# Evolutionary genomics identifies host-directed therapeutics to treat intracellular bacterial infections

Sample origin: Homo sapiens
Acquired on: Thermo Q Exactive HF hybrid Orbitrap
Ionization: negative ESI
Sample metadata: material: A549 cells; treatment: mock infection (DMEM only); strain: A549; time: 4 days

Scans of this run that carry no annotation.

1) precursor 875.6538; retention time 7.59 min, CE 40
61.9871;817  78.9579;999  122.9843;44  168.0422;259  815.6663;422

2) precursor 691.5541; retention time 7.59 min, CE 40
61.9869;521  100.7969;332  291.8487;273  645.6020;999

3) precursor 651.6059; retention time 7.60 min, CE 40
59.0126;999  230.7346;46  301.7940;98  325.3231;128  591.5814;237

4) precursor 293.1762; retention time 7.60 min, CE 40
71.0127;73  79.9564;32  96.9592;67  136.0881;206  177.0921;59  192.1149;171  193.1591;397  205.1232;56  220.1462;511  221.1544;999  236.1050;711  236.1300;44  249.1850;104  293.1765;344

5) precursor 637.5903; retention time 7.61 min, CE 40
64.9658;821  86.0299;933  273.8394;816  332.7844;850  505.3216;999

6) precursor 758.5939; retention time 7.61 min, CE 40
60.9783;57  68.9945;999  112.9846;966  148.8280;60  148.8433;57  199.8549;63  301.7792;255

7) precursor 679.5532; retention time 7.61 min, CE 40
59.0126;999  137.0318;74  202.7804;69  301.7884;111  364.7663;84  488.4002;85  619.5834;164

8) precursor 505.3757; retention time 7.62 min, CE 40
59.0125;999  301.7939;67  445.3540;59

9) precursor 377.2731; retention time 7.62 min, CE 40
255.0212;369  299.7871;314  300.0372;358  301.7737;999  301.8154;468

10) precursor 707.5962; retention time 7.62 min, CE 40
61.9871;999

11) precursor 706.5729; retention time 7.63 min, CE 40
59.0126;999  68.9948;57  112.9847;58  145.9636;48  301.7783;91  336.9370;54  628.5152;56  646.6052;193

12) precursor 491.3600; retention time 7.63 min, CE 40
77.9244;251  88.1125;254  158.9236;222  176.8665;241  275.0171;245  301.8020;999  352.2238;325

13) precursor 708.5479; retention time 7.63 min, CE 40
61.9871;999

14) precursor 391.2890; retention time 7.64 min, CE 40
59.0125;999  301.7874;30

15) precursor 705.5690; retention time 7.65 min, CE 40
59.0126;999  68.9948;54  112.9841;32  301.7978;110  390.3721;33  391.3776;76  645.6088;283

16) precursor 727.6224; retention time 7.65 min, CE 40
61.9871;999  301.8107;41

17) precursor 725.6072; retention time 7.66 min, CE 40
61.9871;999  301.7985;42  665.6338;38

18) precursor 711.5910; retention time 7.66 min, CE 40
61.9871;999  665.6259;31

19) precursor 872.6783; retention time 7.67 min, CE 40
61.9870;369  78.9578;999  152.9947;286  281.2488;165  286.3192;163  301.8072;352  337.3114;902  363.3248;718  365.3375;190  367.3602;396  785.5931;317  812.6617;971

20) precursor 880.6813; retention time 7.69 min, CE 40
78.9583;103  83.0238;226  301.8043;305  303.2330;999  320.3117;92  741.3801;106  766.0839;101  806.6439;369

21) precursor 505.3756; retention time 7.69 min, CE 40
59.0125;999  301.7722;34  301.8074;59  331.2694;32  445.3565;80

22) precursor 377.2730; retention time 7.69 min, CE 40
54.2708;377  55.9489;337  74.1668;310  77.3692;301  301.7720;999  301.8140;700  365.4657;338

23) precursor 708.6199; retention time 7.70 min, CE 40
59.0126;75  61.9871;999  75.0077;69  84.0160;56  301.8026;203  335.3339;108  451.0275;67  662.6079;724

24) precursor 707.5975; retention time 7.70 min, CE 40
59.0127;101  61.9871;999  90.0473;44  114.1405;43  238.8620;43  301.7914;252  325.9145;48  667.0322;46  680.5328;48

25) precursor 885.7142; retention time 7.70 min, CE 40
61.9871;284  78.9578;999  168.0423;210  301.7860;40  811.6692;56  825.6883;421

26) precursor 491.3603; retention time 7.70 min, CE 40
82.0466;158  166.2034;223  185.0965;168  301.7875;999

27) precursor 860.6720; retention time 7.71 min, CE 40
61.9871;999  78.9578;370  94.0839;54  168.0424;72  181.2253;45  253.2165;78  301.7755;128  309.2799;131  337.3098;119  613.7766;59  688.3768;60  693.5744;52  712.6674;45  786.6340;210  800.6736;134

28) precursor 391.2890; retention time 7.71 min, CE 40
59.0126;999  301.7938;42

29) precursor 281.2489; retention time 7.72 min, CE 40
281.1425;7  281.2485;999  281.3260;6  281.3387;7

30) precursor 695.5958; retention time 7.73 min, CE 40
61.9871;999

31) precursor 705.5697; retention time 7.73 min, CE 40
59.0125;999  91.1199;33  301.7925;57  320.3430;37  381.6923;33  390.7151;51  627.5094;51  662.6109;80  678.4980;36

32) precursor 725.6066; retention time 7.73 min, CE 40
61.9871;999

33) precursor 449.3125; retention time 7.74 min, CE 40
156.9644;229  301.8015;999  356.6665;255  434.3276;240

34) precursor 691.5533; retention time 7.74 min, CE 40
87.6923;604  289.1251;673  301.7822;999

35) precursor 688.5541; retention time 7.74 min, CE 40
59.0127;588  89.8858;207  261.0340;223  301.8014;999  356.7905;214  463.5620;214  495.4434;257

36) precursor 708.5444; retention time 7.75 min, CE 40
59.0128;196  61.9871;999  301.8047;83  335.3332;73  406.3724;72  554.4717;60  662.6103;672

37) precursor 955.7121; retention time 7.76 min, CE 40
74.9191;33  78.9580;231  141.0159;999  168.0423;51  202.8457;39  301.7966;83  402.0847;39  485.9285;43  799.6653;179

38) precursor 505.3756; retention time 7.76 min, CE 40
59.0126;999  301.8053;99  445.3525;103

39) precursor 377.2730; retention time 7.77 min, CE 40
69.0702;299  129.8409;362  192.7995;276  241.2897;302  301.8066;999  343.8642;281

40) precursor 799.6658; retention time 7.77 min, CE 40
78.9578;999  168.0423;205  799.6710;348

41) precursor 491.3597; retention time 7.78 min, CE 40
106.8861;349  252.8569;294  271.8287;303  301.8023;999  312.1077;291

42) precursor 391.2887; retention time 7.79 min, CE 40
59.0125;999  301.7986;38

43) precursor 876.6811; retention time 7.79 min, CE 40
61.9871;999  78.9579;863  80.9623;75  168.0427;177  799.6689;58  801.6817;48  802.6794;276  876.6882;33

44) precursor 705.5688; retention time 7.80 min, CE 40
59.0125;999  301.8011;34

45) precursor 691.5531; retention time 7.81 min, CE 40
63.3395;326  85.9693;282  102.7401;325  116.5904;309  154.2676;318  182.6648;322  208.5351;331  301.8042;999

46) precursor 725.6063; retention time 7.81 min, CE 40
61.9870;999  301.7982;36

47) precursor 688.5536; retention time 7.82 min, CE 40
59.0126;440  281.7413;202  301.7891;999  393.8297;205

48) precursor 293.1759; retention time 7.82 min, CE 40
71.0128;79  96.9591;35  99.0074;39  136.0882;216  177.0920;59  192.1150;250  193.1591;407  205.1237;55  220.1464;461  221.1543;999  236.1050;733  249.1856;138  293.1760;356

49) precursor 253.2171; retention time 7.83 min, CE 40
70.9713;12  253.2171;999

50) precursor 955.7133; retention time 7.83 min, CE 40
78.9579;303  83.9894;44  105.8527;44  127.0006;74  128.0342;45  141.0158;999  168.0422;78  260.7586;48  281.2484;176  282.2517;90  301.7686;71  301.8083;87  326.2447;43  350.3344;42  391.3604;74  392.3619;83  799.6703;223  881.6929;200

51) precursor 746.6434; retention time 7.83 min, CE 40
68.9944;45  83.0239;999  112.9844;59

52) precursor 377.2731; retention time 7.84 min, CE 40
78.0309;250  79.9052;244  82.9724;270  189.1073;265  193.8262;258  289.9986;247  301.7874;999

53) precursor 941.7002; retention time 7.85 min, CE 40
68.9945;745  78.9579;215  100.9506;52  106.9652;57  112.9843;791  126.9999;999  281.2480;201  282.2514;105  300.8478;58  301.7808;260  369.0850;59  391.3558;127  392.3627;97  411.6788;75  799.6696;188  804.1578;56  880.1814;62  881.6754;173

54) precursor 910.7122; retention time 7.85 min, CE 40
83.0239;999

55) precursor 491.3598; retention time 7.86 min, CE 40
95.8553;164  206.0897;178  301.7803;999  390.8096;186  433.3349;252  485.3402;192

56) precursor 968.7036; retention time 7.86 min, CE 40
68.9615;74  71.0127;89  89.0232;81  96.9590;168  101.0228;87  139.0056;164  141.0160;999  161.8493;84  190.2366;78  301.7949;145  644.7712;90  826.6793;970  848.6554;302

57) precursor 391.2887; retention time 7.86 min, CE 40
59.0125;999  301.7822;31

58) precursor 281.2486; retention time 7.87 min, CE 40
143.8443;6  281.2485;999

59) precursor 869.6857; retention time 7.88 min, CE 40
71.0128;306  85.0282;173  89.0232;306  101.0234;265  119.0340;216  301.8045;263  646.6138;248  826.6755;999

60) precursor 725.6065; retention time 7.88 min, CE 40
61.9871;999  301.8029;31
